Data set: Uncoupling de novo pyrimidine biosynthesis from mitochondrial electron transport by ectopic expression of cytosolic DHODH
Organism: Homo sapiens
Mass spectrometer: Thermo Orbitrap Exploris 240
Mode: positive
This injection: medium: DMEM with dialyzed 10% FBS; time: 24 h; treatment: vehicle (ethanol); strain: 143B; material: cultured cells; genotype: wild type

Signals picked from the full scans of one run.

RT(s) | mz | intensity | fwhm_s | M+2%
873 | 635.322 | 7.5e5 | 9 | -
873 | 613.340 | 5.9e5 | 14 | -
873 | 102.974 | 5.9e5 | 22 | -
873 | 477.847 | 5.9e5 | 20 | -
873 | 466.887 | 5.2e5 | 20 | -
873 | 340.893 | 5.1e5 | 24 | -
873 | 68.312 | 5.1e5 | 9 | -
873 | 647.784 | 5.1e5 | 4 | -
873 | 803.288 | 4.6e5 | 19 | -
873 | 633.350 | 4.6e5 | 17 | -
873 | 719.805 | 4.6e5 | 16 | -
873 | 604.322 | 4.5e5 | 15 | -
873 | 517.865 | 4.3e5 | 15 | -
873 | 624.832 | 3.9e5 | 20 | -
873 | 877.750 | 3.7e5 | 16 | -
873 | 888.740 | 3.4e5 | 20 | -
873 | 540.349 | 3.0e5 | 15 | -
873 | 722.780 | 2.7e5 | 8 | -
873 | 209.942 | 2.6e5 | 15 | -
873 | 659.278 | 2.6e5 | 16 | -
873 | 340.863 | 2.2e5 | 9 | -
873 | 315.906 | 2.2e5 | 19 | -
873 | 90.201 | 2.0e5 | 18 | -
873 | 168.955 | 1.6e5 | 7 | -
874 | 234.912 | 1.2e6 | 10 | -
874 | 747.831 | 1.1e6 | 14 | -
874 | 528.856 | 1.1e6 | 6 | -
874 | 801.314 | 1.0e6 | 16 | -
874 | 527.887 | 9.6e5 | 23 | -
874 | 590.857 | 9.4e5 | 20 | -
874 | 170.950 | 9.3e5 | 11 | -
874 | 870.704 | 9.1e5 | 11 | -
874 | 655.332 | 9.0e5 | 17 | -
874 | 824.768 | 8.5e5 | 17 | -
874 | 792.296 | 8.0e5 | 13 | -
874 | 63.428 | 7.9e5 | 23 | -
874 | 320.905 | 7.0e5 | 25 | -
874 | 718.835 | 6.6e5 | 21 | -
874 | 873.804 | 6.2e5 | 21 | -
874 | 759.824 | 5.9e5 | 20 | -
874 | 700.767 | 5.1e5 | 7 | -
874 | 359.896 | 5.0e5 | 24 | -
874 | 602.350 | 4.7e5 | 13 | -
874 | 550.870 | 4.7e5 | 24 | -
874 | 423.881 | 4.5e5 | 9 | -
874 | 761.296 | 4.2e5 | 20 | -
874 | 173.078 | 4.0e5 | 32 | -
874 | 186.957 | 3.6e5 | 14 | -
874 | 381.904 | 3.6e5 | 20 | -
874 | 626.291 | 3.6e5 | 9 | -
874 | 845.278 | 3.4e5 | 15 | -
874 | 91.422 | 2.9e5 | 17 | -
874 | 825.270 | 2.5e5 | 11 | -
874 | 95.219 | 2.5e5 | 11 | -
874 | 76.203 | 2.2e5 | 18 | -
874 | 794.269 | 2.2e5 | 9 | -
874 | 86.756 | 1.8e5 | 13 | -
874 | 106.216 | 1.6e5 | 18 | -
874 | 67.874 | 1.6e5 | 20 | -
875 | 487.868 | 1.2e6 | 25 | -
875 | 697.323 | 1.1e6 | 18 | -
875 | 593.833 | 1.1e6 | 21 | -
875 | 739.314 | 1.0e6 | 17 | -
875 | 212.936 | 1.0e6 | 7 | -
875 | 831.813 | 7.9e5 | 15 | -
875 | 812.806 | 7.8e5 | 18 | -
875 | 666.323 | 7.8e5 | 17 | -
875 | 526.832 | 7.8e5 | 21 | -
875 | 340.896 | 7.2e5 | 25 | -
875 | 689.776 | 6.5e5 | 16 | -
875 | 251.944 | 6.2e5 | 11 | -
875 | 866.759 | 5.9e5 | 18 | -
875 | 168.951 | 5.5e5 | 10 | -
875 | 634.852 | 5.3e5 | 22 | -
875 | 79.648 | 4.3e5 | 8 | -
875 | 846.750 | 4.3e5 | 17 | -
875 | 834.788 | 3.6e5 | 12 | -
875 | 752.278 | 3.6e5 | 7 | -
875 | 710.286 | 3.4e5 | 6 | -
875 | 248.931 | 3.2e5 | 10 | -
875 | 520.340 | 3.1e5 | 7 | -
875 | 699.296 | 3.0e5 | 20 | -
875 | 699.772 | 2.7e5 | 18 | -
875 | 84.533 | 1.9e5 | 7 | -
875 | 584.313 | 1.9e5 | 8 | -
875 | 111.712 | 1.9e5 | 9 | -
876 | 709.785 | 1.0e6 | 21 | -
876 | 488.844 | 7.8e5 | 18 | -
876 | 128.958 | 5.9e5 | 12 | -
876 | 274.924 | 4.5e5 | 20 | -
876 | 616.816 | 4.1e5 | 22 | -
876 | 783.780 | 3.9e5 | 21 | -
876 | 635.823 | 3.1e5 | 17 | -
876 | 128.960 | 2.4e5 | 12 | -
876 | 802.817 | 2.4e5 | 6 | -
877 | 721.779 | 4.6e5 | 17 | -
877 | 128.959 | 4.4e5 | 5 | -
877 | 845.780 | 3.5e5 | 20 | -
877 | 795.740 | 3.4e5 | 19 | -
877 | 392.846 | 2.6e5 | 11 | -
877 | 234.933 | 2.6e5 | 24 | -
877 | 836.260 | 2.4e5 | 5 | -
877 | 747.301 | 2.3e5 | 6 | -
877 | 274.890 | 1.8e5 | 6 | -
877 | 254.933 | 1.8e5 | 28 | -
878 | 682.826 | 7.0e5 | 6 | -
878 | 340.870 | 5.7e5 | 17 | -
878 | 633.777 | 3.8e5 | 6 | -
878 | 768.781 | 3.7e5 | 7 | -
878 | 274.896 | 3.3e5 | 5 | -
878 | 852.764 | 3.1e5 | 5 | -
878 | 516.834 | 3.0e5 | 8 | -
879 | 735.809 | 1.1e6 | 6 | -
879 | 777.800 | 1.1e6 | 7 | -
879 | 704.808 | 1.1e6 | 6 | -
879 | 673.808 | 9.0e5 | 6 | -
879 | 808.800 | 8.4e5 | 6 | -
879 | 715.799 | 7.8e5 | 6 | -
879 | 830.781 | 7.6e5 | 6 | -
879 | 850.791 | 7.6e5 | 5 | -
879 | 651.826 | 6.5e5 | 6 | -
879 | 631.817 | 6.3e5 | 7 | -
879 | 600.816 | 5.7e5 | 6 | -
879 | 726.792 | 5.3e5 | 9 | -
879 | 810.774 | 4.2e5 | 8 | -
879 | 686.759 | 3.8e5 | 4 | -
879 | 695.790 | 3.5e5 | 5 | -
879 | 578.835 | 3.3e5 | 6 | -
879 | 62.983 | 2.5e5 | 11 | -
880 | 693.817 | 1.1e6 | 6 | -
880 | 746.799 | 9.4e5 | 6 | -
880 | 819.791 | 9.3e5 | 6 | -
880 | 861.782 | 9.1e5 | 6 | -
880 | 788.790 | 8.9e5 | 6 | -
880 | 589.826 | 7.7e5 | 6 | -
880 | 757.790 | 7.7e5 | 6 | -
880 | 662.817 | 7.2e5 | 7 | -
880 | 766.809 | 6.7e5 | 6 | -
880 | 799.781 | 4.8e5 | 6 | -
880 | 642.811 | 4.6e5 | 14 | -
880 | 841.773 | 4.6e5 | 6 | -
880 | 609.835 | 4.5e5 | 6 | -
880 | 684.798 | 4.5e5 | 6 | -
880 | 611.807 | 4.4e5 | 5 | -
880 | 872.773 | 4.3e5 | 6 | -
880 | 613.780 | 4.0e5 | 8 | -
880 | 719.745 | 4.0e5 | 5 | -
880 | 549.807 | 3.8e5 | 6 | -
880 | 681.795 | 3.4e5 | 7 | -
880 | 779.773 | 3.1e5 | 6 | -
880 | 527.825 | 3.1e5 | 5 | -
880 | 758.732 | 2.9e5 | 7 | -
880 | 892.781 | 2.9e5 | 5 | -
880 | 706.785 | 2.8e5 | 8 | -
880 | 675.783 | 2.5e5 | 7 | -
880 | 737.782 | 2.2e5 | 6 | -
880 | 778.301 | 2.0e5 | 5 | -
880 | 820.293 | 1.8e5 | 4 | -
880 | 168.952 | 1.8e5 | 10 | -
881 | 652.768 | 1.2e6 | 7 | -
881 | 674.749 | 1.1e6 | 7 | -
881 | 754.786 | 9.6e5 | 7 | -
881 | 724.818 | 7.0e5 | 6 | -
881 | 838.769 | 6.9e5 | 7 | -
881 | 620.826 | 6.4e5 | 6 | -
881 | 736.750 | 6.1e5 | 7 | -
881 | 712.796 | 5.1e5 | 5 | -
881 | 776.769 | 5.0e5 | 6 | -
881 | 780.714 | 4.7e5 | 6 | -
881 | 659.813 | 4.7e5 | 6 | -
881 | 701.805 | 4.6e5 | 6 | -
881 | 858.778 | 3.4e5 | 4 | -
881 | 690.813 | 3.1e5 | 4 | -
881 | 640.835 | 3.0e5 | 9 | -
881 | 723.786 | 2.8e5 | 6 | -
881 | 842.715 | 2.5e5 | 6 | -
881 | 569.816 | 2.5e5 | 6 | -
882 | 436.841 | 1.1e6 | 7 | -
882 | 714.768 | 1.0e6 | 7 | -
882 | 710.823 | 6.1e5 | 8 | -
882 | 743.795 | 5.2e5 | 7 | -
882 | 820.733 | 4.4e5 | 7 | -
882 | 827.778 | 4.0e5 | 5 | -
882 | 794.805 | 4.0e5 | 7 | -
882 | 639.804 | 4.0e5 | 5 | -
882 | 714.742 | 4.0e5 | 7 | -
882 | 796.777 | 3.6e5 | 6 | -
882 | 628.813 | 3.3e5 | 6 | -
882 | 597.813 | 2.9e5 | 5 | -
882 | 504.811 | 2.7e5 | 5 | -
882 | 526.819 | 2.5e5 | 8 | -
882 | 621.770 | 2.4e5 | 7 | -
883 | 374.867 | 1.2e6 | 7 | -
883 | 626.840 | 6.7e5 | 7 | -
883 | 785.787 | 5.7e5 | 5 | -
883 | 730.742 | 5.6e5 | 6 | -
883 | 690.724 | 5.0e5 | 6 | -
883 | 798.751 | 3.8e5 | 9 | -
883 | 520.785 | 3.4e5 | 6 | -
883 | 650.795 | 3.3e5 | 4 | -
883 | 774.796 | 2.9e5 | 5 | -
883 | 854.743 | 2.8e5 | 6 | -
883 | 814.725 | 2.5e5 | 5 | -
883 | 336.879 | 1.9e5 | 8 | -
883 | 582.812 | 1.7e5 | 8 | -
883 | 227.201 | 1.4e5 | 7 | -
883 | 62.723 | 1.4e5 | 6 | -
884 | 646.760 | 9.6e5 | 7 | -
884 | 562.777 | 8.5e5 | 7 | -
884 | 176.875 | 7.3e5 | 6 | -
884 | 624.752 | 6.7e5 | 7 | -
884 | 668.742 | 6.7e5 | 6 | -
884 | 708.760 | 6.1e5 | 8 | -
884 | 770.760 | 5.6e5 | 7 | -
884 | 336.872 | 5.1e5 | 9 | -
884 | 452.815 | 3.0e5 | 7 | -
884 | 796.688 | 2.7e5 | 5 | -
884 | 647.789 | 2.5e5 | 7 | -
884 | 752.725 | 2.4e5 | 7 | -
884 | 725.764 | 2.3e5 | 8 | -
884 | 520.811 | 2.2e5 | 7 | -
884 | 226.911 | 2.0e5 | 8 | -
884 | 730.716 | 1.9e5 | 4 | -
884 | 801.758 | 1.8e5 | 8 | -
884 | 482.855 | 1.5e5 | 5 | -
884 | 72.721 | 1.2e5 | 6 | -
884 | 710.759 | 1.1e5 | 5 | -
885 | 602.796 | 1.2e6 | 7 | -
885 | 540.795 | 1.2e6 | 7 | -
885 | 664.796 | 1.1e6 | 7 | -
885 | 686.778 | 1.1e6 | 7 | -
885 | 624.777 | 1.0e6 | 7 | -
885 | 748.778 | 7.5e5 | 7 | -
885 | 832.761 | 5.2e5 | 8 | -
885 | 684.716 | 3.5e5 | 7 | -
885 | 746.716 | 3.0e5 | 7 | -
885 | 228.910 | 2.7e5 | 6 | -
885 | 640.726 | 2.4e5 | 8 | -
885 | 717.776 | 2.2e5 | 7 | -
885 | 767.756 | 2.2e5 | 5 | -
885 | 792.742 | 2.0e5 | 7 | -
885 | 122.946 | 1.7e5 | 12 | -
885 | 870.716 | 1.7e5 | 6 | -
885 | 626.751 | 1.6e5 | 7 | -
885 | 655.778 | 1.4e5 | 5 | -
885 | 809.747 | 1.0e5 | 5 | -
886 | 580.814 | 1.1e6 | 9 | -
886 | 374.828 | 9.7e5 | 9 | -
886 | 284.876 | 9.0e5 | 9 | -
886 | 600.733 | 7.7e5 | 8 | -
886 | 534.761 | 7.0e5 | 8 | -
886 | 556.769 | 6.3e5 | 8 | -
886 | 702.752 | 6.1e5 | 7 | -
886 | 240.887 | 5.8e5 | 9 | -
886 | 352.846 | 5.7e5 | 9 | -
886 | 578.751 | 5.0e5 | 8 | -
886 | 496.767 | 3.6e5 | 7 | -
886 | 662.734 | 3.6e5 | 7 | -
886 | 786.735 | 3.6e5 | 7 | -
886 | 724.734 | 3.6e5 | 7 | -
886 | 706.697 | 2.4e5 | 7 | -
886 | 474.785 | 2.2e5 | 7 | -
886 | 560.829 | 2.1e5 | 6 | -
886 | 808.716 | 1.8e5 | 6 | -
886 | 250.899 | 1.7e5 | 8 | -
886 | 663.764 | 1.7e5 | 7 | -
886 | 768.699 | 1.7e5 | 7 | -
886 | 740.708 | 1.6e5 | 9 | -
886 | 666.795 | 1.6e5 | 7 | -
886 | 688.777 | 1.6e5 | 6 | -
886 | 722.672 | 1.2e5 | 7 | -
886 | 472.787 | 1.1e6 | 8 | -
886 | 412.849 | 8.2e5 | 9 | -
886 | 328.866 | 7.3e5 | 12 | -
886 | 680.770 | 6.1e5 | 8 | -
886 | 618.770 | 6.0e5 | 8 | -
886 | 640.751 | 4.6e5 | 9 | -
886 | 346.851 | 3.9e5 | 7 | -
886 | 616.707 | 3.6e5 | 8 | -
886 | 764.753 | 3.3e5 | 7 | -
886 | 718.726 | 2.3e5 | 12 | -
886 | 678.707 | 2.3e5 | 6 | -
886 | 733.752 | 1.9e5 | 5 | -
886 | 536.760 | 1.7e5 | 7 | -
886 | 160.905 | 1.7e5 | 10 | -
886 | 138.920 | 1.4e5 | 11 | -
886 | 244.884 | 1.4e5 | 8 | -
886 | 700.689 | 1.3e5 | 8 | -
886 | 664.732 | 1.1e5 | 6 | -
886 | 290.911 | 9.5e4 | 8 | -
886 | 514.803 | 9.5e4 | 8 | -
887 | 178.873 | 9.9e5 | 5 | -
887 | 450.805 | 9.4e5 | 9 | -
887 | 80.954 | 7.6e5 | 17 | -
887 | 574.806 | 7.1e5 | 9 | -
887 | 596.788 | 7.1e5 | 9 | -
887 | 512.805 | 6.6e5 | 9 | -
887 | 534.787 | 6.3e5 | 10 | -
887 | 428.823 | 4.5e5 | 10 | -
887 | 488.761 | 4.0e5 | 8 | -
887 | 344.840 | 3.7e5 | 10 | -
887 | 368.820 | 3.2e5 | 10 | -
887 | 696.744 | 3.1e5 | 8 | -
887 | 848.735 | 2.6e5 | 6 | -
887 | 406.776 | 2.5e5 | 8 | -
887 | 452.803 | 2.3e5 | 7 | -
887 | 594.725 | 2.3e5 | 9 | -
887 | 576.804 | 1.9e5 | 6 | -
887 | 536.785 | 1.8e5 | 5 | -
887 | 512.741 | 1.8e5 | 7 | -
887 | 658.788 | 1.7e5 | 7 | -
887 | 602.731 | 1.7e5 | 7 | -
887 | 780.726 | 1.7e5 | 6 | -
887 | 656.700 | 1.6e5 | 5 | -
887 | 342.848 | 1.5e5 | 10 | -
887 | 762.690 | 1.5e5 | 6 | -
887 | 628.736 | 1.4e5 | 7 | -
887 | 552.733 | 1.4e5 | 5 | -
887 | 682.768 | 1.3e5 | 8 | -
887 | 558.767 | 1.3e5 | 7 | -
887 | 358.822 | 1.1e5 | 14 | -
887 | 490.759 | 1.1e5 | 7 | -
887 | 620.768 | 1.1e5 | 8 | -
887 | 566.709 | 1.1e5 | 6 | -
887 | 618.706 | 1.0e5 | 4 | -
887 | 720.725 | 9.9e4 | 7 | -
887 | 587.770 | 9.1e4 | 6 | -
887 | 362.825 | 8.8e4 | 6 | -
888 | 202.892 | 1.1e6 | 12 | -
888 | 404.778 | 8.2e5 | 8 | -
888 | 96.928 | 7.1e5 | 12 | -
888 | 510.743 | 6.5e5 | 9 | -
888 | 444.771 | 6.3e5 | 9 | -
888 | 466.779 | 3.9e5 | 8 | -
888 | 550.735 | 3.3e5 | 8 | -
888 | 300.812 | 3.0e5 | 9 | -
888 | 144.924 | 2.8e5 | 8 | -
888 | 634.744 | 2.6e5 | 8 | -
888 | 302.855 | 2.4e5 | 23 | -
888 | 340.805 | 2.4e5 | 9 | -
888 | 446.769 | 2.2e5 | 6 | -
888 | 164.898 | 1.9e5 | 9 | -
888 | 802.708 | 1.8e5 | 6 | -
888 | 632.681 | 1.4e5 | 6 | -
888 | 614.760 | 1.3e5 | 7 | -
888 | 474.849 | 1.3e5 | 6 | -
888 | 136.062 | 1.2e5 | 215 | -
888 | 468.777 | 1.1e5 | 8 | -
888 | 430.821 | 1.1e5 | 6 | -
888 | 588.717 | 1.0e5 | 6 | -
888 | 270.862 | 1.0e5 | 7 | -
888 | 354.780 | 1.0e5 | 7 | -
888 | 242.885 | 9.6e4 | 6 | -
888 | 286.836 | 9.0e4 | 7 | -
888 | 544.753 | 8.7e4 | 8 | -
888 | 756.682 | 7.9e4 | 8 | -
888 | 245.100 | 7.6e4 | 32 | -
888 | 300.850 | 7.4e4 | 7 | -
889 | 298.814 | 1.0e6 | 8 | -
889 | 338.806 | 8.3e5 | 8 | -
889 | 250.051 | 6.9e5 | 27 | -
889 | 382.796 | 5.5e5 | 7 | -
889 | 218.866 | 4.0e5 | 9 | -
889 | 612.762 | 3.8e5 | 8 | -
889 | 550.761 | 2.8e5 | 8 | -
889 | 528.779 | 2.5e5 | 9 | -
889 | 590.780 | 2.5e5 | 9 | -
889 | 572.743 | 2.4e5 | 8 | -
889 | 318.829 | 2.1e5 | 11 | -
889 | 526.717 | 2.0e5 | 8 | -
889 | 656.726 | 2.0e5 | 7 | -
889 | 444.797 | 1.9e5 | 9 | -
889 | 460.745 | 1.6e5 | 6 | -
889 | 384.794 | 1.4e5 | 7 | -
889 | 734.700 | 1.2e5 | 9 | -
889 | 650.717 | 1.1e5 | 7 | -
889 | 420.752 | 1.1e5 | 7 | -
889 | 226.928 | 1.1e5 | 6 | -
889 | 712.718 | 8.9e4 | 7 | -
889 | 144.932 | 8.9e4 | 18 | -
889 | 312.821 | 7.8e4 | 7 | -
889 | 180.872 | 7.8e4 | 6 | -
889 | 699.747 | 7.5e4 | 6 | -
889 | 398.770 | 7.1e4 | 4 | -
889 | 592.778 | 7.0e4 | 6 | -
890 | 280.873 | 4.7e5 | 21 | -
890 | 243.981 | 1.4e5 | 21 | -
890 | 672.700 | 1.1e5 | 6 | -
890 | 606.753 | 8.0e4 | 5 | -
890 | 314.788 | 7.6e4 | 7 | -
891 | 252.884 | 1.5e5 | 13 | -
891 | 232.842 | 1.1e5 | 8 | -
891 | 232.041 | 9.8e4 | 21 | -
892 | 274.865 | 2.5e5 | 12 | -
893 | 296.847 | 2.7e5 | 13 | -
893 | 332.163 | 2.4e5 | 21 | -
893 | 240.144 | 1.1e5 | 61 | -
893 | 233.079 | 8.5e4 | 7 | -
894 | 258.891 | 5.2e5 | 23 | -
894 | 277.095 | 1.1e5 | 17 | -
